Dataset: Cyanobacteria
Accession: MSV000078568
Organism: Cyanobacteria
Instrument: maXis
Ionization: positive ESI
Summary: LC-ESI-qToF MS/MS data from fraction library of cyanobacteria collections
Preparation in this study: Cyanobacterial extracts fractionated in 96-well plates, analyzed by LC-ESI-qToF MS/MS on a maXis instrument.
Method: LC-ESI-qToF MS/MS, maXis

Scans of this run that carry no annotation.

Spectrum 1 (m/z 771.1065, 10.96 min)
158.9630 : 39; 177.1679 : 11; 226.9514 : 100; 227.9512 : 18;
263.1196 : 12; 362.9269 : 25; 380.1262 : 10; 430.9117 : 37;
430.9780 : 12; 488.2211 : 12; 498.9002 : 82; 502.9634 : 13;
566.8892 : 13; 633.0188 : 15; 634.8707 : 29; 706.6208 : 10;
768.4645 : 18; 769.4962 : 30

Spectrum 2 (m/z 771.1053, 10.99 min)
195.0529 : 11; 226.9508 : 100; 277.1797 : 11; 362.9261 : 23;
430.9128 : 26; 489.2672 : 12; 498.8985 : 30; 503.8846 : 9;
566.8881 : 23; 567.9283 : 13; 654.5129 : 9; 702.8596 : 15;
705.4702 : 10; 767.4821 : 18; 768.4779 : 26; 768.6303 : 10;
769.4775 : 24; 769.5203 : 19

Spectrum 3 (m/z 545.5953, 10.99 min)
135.0022 : 55; 144.0648 : 65; 173.0920 : 51; 207.0487 : 46;
214.1523 : 54; 226.9589 : 49; 252.8738 : 100; 347.1754 : 51;
360.7988 : 59; 382.3069 : 59; 390.1399 : 51; 405.8717 : 46;
410.9991 : 51; 496.7276 : 45; 510.8274 : 51; 511.3312 : 60;
512.3217 : 58; 543.3808 : 75

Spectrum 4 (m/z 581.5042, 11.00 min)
126.9976 : 32; 179.0486 : 31; 226.9509 : 44; 252.8722 : 29;
294.9392 : 30; 432.9189 : 30; 441.2099 : 30; 446.9295 : 38;
448.2346 : 30; 465.2279 : 46; 466.2332 : 37; 503.2418 : 61;
521.2476 : 31; 525.2477 : 30; 536.5751 : 45; 549.2801 : 100;
553.2756 : 84; 579.3809 : 31

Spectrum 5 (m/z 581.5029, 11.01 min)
226.9496 : 71; 227.1333 : 45; 362.9333 : 39; 371.1577 : 61;
378.9019 : 100; 421.2379 : 73; 430.9117 : 62; 437.1867 : 42;
465.2287 : 42; 503.2421 : 93; 536.5717 : 69; 549.2878 : 88;
550.2835 : 71; 553.0994 : 44; 553.2806 : 96; 554.2776 : 44;
579.3482 : 51; 579.4156 : 45

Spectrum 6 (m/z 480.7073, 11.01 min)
130.0705 : 82; 150.0956 : 64; 158.9627 : 62; 215.0477 : 71;
218.1961 : 68; 228.2323 : 100; 242.2858 : 68; 298.2798 : 62;
328.1674 : 73; 336.9380 : 65; 360.1536 : 73; 434.3412 : 67;
441.2976 : 89; 442.2971 : 88; 446.7918 : 77; 465.4561 : 70;
478.3636 : 67; 478.5377 : 76

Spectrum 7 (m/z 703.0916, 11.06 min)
158.9630 : 20; 159.9654 : 12; 226.9503 : 100; 227.9574 : 8;
239.0938 : 8; 250.1479 : 8; 362.9265 : 27; 430.9110 : 54;
432.9163 : 10; 455.3228 : 8; 498.8983 : 15; 566.8911 : 11;
567.8854 : 8; 634.8839 : 10; 669.4709 : 21; 669.9681 : 18;
683.4538 : 8; 700.5151 : 13

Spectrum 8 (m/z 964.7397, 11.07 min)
226.9492 : 83; 268.9633 : 38; 280.1403 : 100; 286.9084 : 32;
305.2068 : 31; 322.1716 : 35; 327.1482 : 35; 362.9293 : 52;
366.1821 : 42; 430.9104 : 37; 449.1464 : 39; 454.2346 : 30;
598.7195 : 31; 637.2099 : 34; 648.2783 : 31; 694.8335 : 32;
961.8020 : 33; 962.4601 : 31

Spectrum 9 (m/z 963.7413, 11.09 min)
158.9611 : 67; 226.9484 : 100; 252.8716 : 46; 331.9022 : 44;
362.9198 : 50; 388.8690 : 48; 472.9236 : 53; 555.8226 : 55;
728.7889 : 56; 796.8021 : 56; 828.8129 : 84; 830.8205 : 65;
833.8057 : 50; 883.7285 : 46; 959.6285 : 67; 960.5753 : 50;
960.8714 : 56; 961.4117 : 65

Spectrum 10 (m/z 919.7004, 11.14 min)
145.0766 : 30; 159.0697 : 32; 160.1788 : 33; 217.0678 : 29;
227.1004 : 100; 261.0475 : 33; 280.3327 : 52; 321.0789 : 29;
325.3851 : 30; 363.1792 : 35; 364.1638 : 30; 564.8536 : 38;
565.6208 : 30; 567.2547 : 35; 579.6412 : 58; 582.6695 : 31;
642.6141 : 30; 847.0729 : 30

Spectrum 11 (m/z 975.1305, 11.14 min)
227.0965 : 100; 280.3276 : 15; 295.1258 : 16; 311.1178 : 13;
363.1628 : 39; 364.1625 : 11; 389.1161 : 13; 395.1667 : 11;
431.1940 : 28; 567.2602 : 20; 635.2975 : 11; 703.3235 : 20;
771.3604 : 13; 839.3871 : 11; 905.0125 : 11; 907.4380 : 11;
926.0197 : 22; 927.0432 : 23

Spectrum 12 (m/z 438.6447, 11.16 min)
184.9449 : 41; 185.9449 : 36; 215.8484 : 37; 275.0781 : 35;
276.2247 : 39; 301.2608 : 36; 321.9695 : 34; 340.6971 : 34;
357.2668 : 38; 371.2785 : 100; 372.2920 : 53; 373.2834 : 35;
395.7802 : 38; 408.3747 : 37; 429.1852 : 45; 431.3815 : 58;
436.2959 : 35

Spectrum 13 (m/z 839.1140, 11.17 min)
159.0116 : 23; 190.0984 : 9; 204.0293 : 9; 227.0238 : 100;
229.0412 : 13; 295.0345 : 9; 320.9632 : 9; 363.0478 : 25;
431.0581 : 22; 499.0580 : 22; 509.2649 : 9; 564.1517 : 9;
567.0740 : 28; 635.0784 : 15; 703.0928 : 26; 771.1006 : 22;
794.0018 : 11; 839.1151 : 12

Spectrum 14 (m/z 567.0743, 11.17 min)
115.8951 : 7; 159.0139 : 40; 170.8416 : 7; 177.0333 : 7;
195.1143 : 8; 227.0234 : 100; 227.0481 : 7; 228.0287 : 8;
270.3257 : 7; 295.0358 : 28; 363.0424 : 71; 365.0587 : 11;
431.0536 : 44; 456.4803 : 7; 499.0603 : 10; 521.7500 : 9;
534.4323 : 7; 564.6469 : 13

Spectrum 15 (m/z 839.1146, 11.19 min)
114.8910 : 8; 158.9629 : 19; 209.0812 : 9; 226.9485 : 100;
227.9586 : 7; 242.9241 : 10; 279.1249 : 8; 329.2350 : 8;
362.9242 : 15; 430.9120 : 11; 454.2545 : 8; 498.8372 : 8;
498.8943 : 10; 565.2498 : 9; 566.8881 : 40; 634.8790 : 14;
702.8636 : 28; 774.6234 : 8

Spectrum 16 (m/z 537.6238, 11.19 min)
158.9676 : 62; 170.1855 : 67; 254.2874 : 55; 256.2682 : 54;
296.3203 : 58; 299.3011 : 64; 308.8326 : 62; 341.2652 : 58;
343.1831 : 55; 344.8846 : 54; 345.2505 : 59; 371.1638 : 100;
412.2997 : 60; 447.7677 : 59; 495.8639 : 63; 504.2874 : 55;
534.4857 : 63; 535.8406 : 64

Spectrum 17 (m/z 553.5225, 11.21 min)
309.2180 : 4; 397.2918 : 5; 441.2228 : 5; 442.2106 : 8;
475.0882 : 5; 497.2788 : 100; 498.2814 : 43; 499.2770 : 6;
508.5426 : 5; 550.6364 : 6; 551.3760 : 6

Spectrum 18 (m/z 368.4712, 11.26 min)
150.8599 : 9; 184.8794 : 7; 237.8618 : 7; 248.1631 : 8;
282.3159 : 100; 283.3187 : 17; 292.2147 : 7; 298.3114 : 13;
299.9666 : 7; 308.3331 : 15; 326.3409 : 31; 326.3788 : 8;
327.3501 : 21; 330.2259 : 8; 349.3456 : 9; 350.2610 : 8;
366.1684 : 9; 366.3745 : 13

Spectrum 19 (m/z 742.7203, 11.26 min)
183.1761 : 27; 226.9543 : 21; 251.1599 : 100; 252.1649 : 25;
279.1921 : 20; 291.2083 : 13; 436.2821 : 17; 467.3806 : 15;
486.2754 : 60; 487.2752 : 22; 488.2677 : 37; 489.3573 : 36;
495.4348 : 18; 495.5506 : 13; 517.3872 : 21; 517.4224 : 34;
545.4221 : 21; 676.4257 : 14

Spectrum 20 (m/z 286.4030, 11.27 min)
52.9918 : 30; 111.1239 : 52; 123.0798 : 41; 141.1639 : 44;
170.1781 : 46; 173.1215 : 40; 196.9732 : 41; 207.1354 : 39;
222.8714 : 38; 261.8867 : 36; 284.2884 : 38; 284.3292 : 100

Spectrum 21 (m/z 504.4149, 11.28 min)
184.8805 : 47; 206.1057 : 63; 236.7338 : 85; 301.1844 : 53;
303.1492 : 56; 318.0031 : 67; 320.8676 : 53; 321.8649 : 56;
330.3090 : 60; 353.8004 : 60; 371.1576 : 62; 375.8732 : 48;
388.8545 : 53; 389.8507 : 52; 403.2917 : 51; 501.3418 : 100;
501.5191 : 94; 502.3584 : 67

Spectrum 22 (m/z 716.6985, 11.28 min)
158.9615 : 29; 226.9512 : 88; 362.9272 : 37; 378.8939 : 24;
397.2837 : 34; 448.9206 : 24; 452.2693 : 48; 488.2504 : 100;
488.3516 : 22; 490.2585 : 29; 491.2524 : 52; 498.8979 : 24;
514.8983 : 22; 582.8798 : 30; 634.8817 : 22; 647.4733 : 36;
710.9322 : 22; 713.5347 : 22

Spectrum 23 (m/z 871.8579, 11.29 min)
158.9654 : 13; 200.9520 : 10; 226.9503 : 100; 243.0300 : 10;
362.9230 : 31; 367.0330 : 10; 407.3375 : 10; 430.9135 : 13;
447.9117 : 10; 480.5643 : 12; 520.2584 : 12; 534.2624 : 11;
566.8770 : 17; 592.2645 : 42; 593.2757 : 66; 593.3353 : 10;
595.2845 : 14; 868.5074 : 10

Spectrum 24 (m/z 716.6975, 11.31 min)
158.9642 : 64; 226.9508 : 100; 254.9897 : 35; 268.9733 : 29;
348.1932 : 28; 362.9239 : 59; 430.9111 : 91; 442.8640 : 42;
452.2757 : 44; 487.1476 : 30; 488.2518 : 75; 489.2613 : 46;
490.2563 : 95; 491.2584 : 44; 582.7762 : 33; 583.8696 : 34;
713.2953 : 35; 714.5142 : 34

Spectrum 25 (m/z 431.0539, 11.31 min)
90.9757 : 6; 95.0285 : 7; 125.1302 : 6; 149.0261 : 9;
158.9638 : 14; 198.9834 : 6; 226.8488 : 8; 226.9494 : 100;
227.9566 : 6; 228.9585 : 6; 261.0306 : 5; 294.9419 : 12;
347.1654 : 8; 362.9315 : 6; 390.3732 : 6; 413.3841 : 7;
428.7488 : 7; 429.3303 : 4

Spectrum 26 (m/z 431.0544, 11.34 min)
90.9745 : 7; 136.0310 : 6; 153.1190 : 6; 158.9637 : 43;
196.9114 : 6; 198.9635 : 8; 226.9509 : 100; 227.9541 : 13;
228.9527 : 6; 292.9493 : 7; 295.1639 : 8; 311.2958 : 7;
326.2667 : 6; 362.9252 : 11; 407.0039 : 7; 428.2375 : 15;
428.3053 : 8; 429.2848 : 7

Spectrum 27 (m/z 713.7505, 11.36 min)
158.9627 : 53; 200.9501 : 53; 226.9521 : 100; 228.1962 : 54;
228.9543 : 52; 233.2286 : 53; 252.8680 : 52; 305.2588 : 58;
440.8766 : 57; 504.2476 : 52; 506.9994 : 61; 513.3367 : 96;
556.8824 : 65; 592.5756 : 63; 653.4407 : 55; 669.9482 : 58;
675.0362 : 54; 711.4917 : 89

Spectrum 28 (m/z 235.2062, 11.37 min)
44.9379 : 55; 122.0563 : 43; 135.0474 : 100; 164.9950 : 78;
186.8894 : 58; 222.7492 : 46; 226.2165 : 66; 233.1221 : 34

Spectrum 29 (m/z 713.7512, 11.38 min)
226.9488 : 100; 362.9216 : 27; 446.8936 : 33; 489.2538 : 33;
513.3400 : 52; 566.8898 : 28; 697.4389 : 44; 711.4866 : 29;
711.5603 : 29

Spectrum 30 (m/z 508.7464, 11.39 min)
105.0695 : 42; 159.9651 : 42; 164.1014 : 73; 256.2977 : 76;
262.2464 : 100; 270.3127 : 65; 272.3150 : 42; 284.2949 : 42;
369.9926 : 52; 438.7936 : 42; 439.1477 : 77; 456.3009 : 50;
488.0912 : 42; 490.4510 : 62; 505.2618 : 42; 505.5571 : 43;
506.2576 : 93; 506.5633 : 68
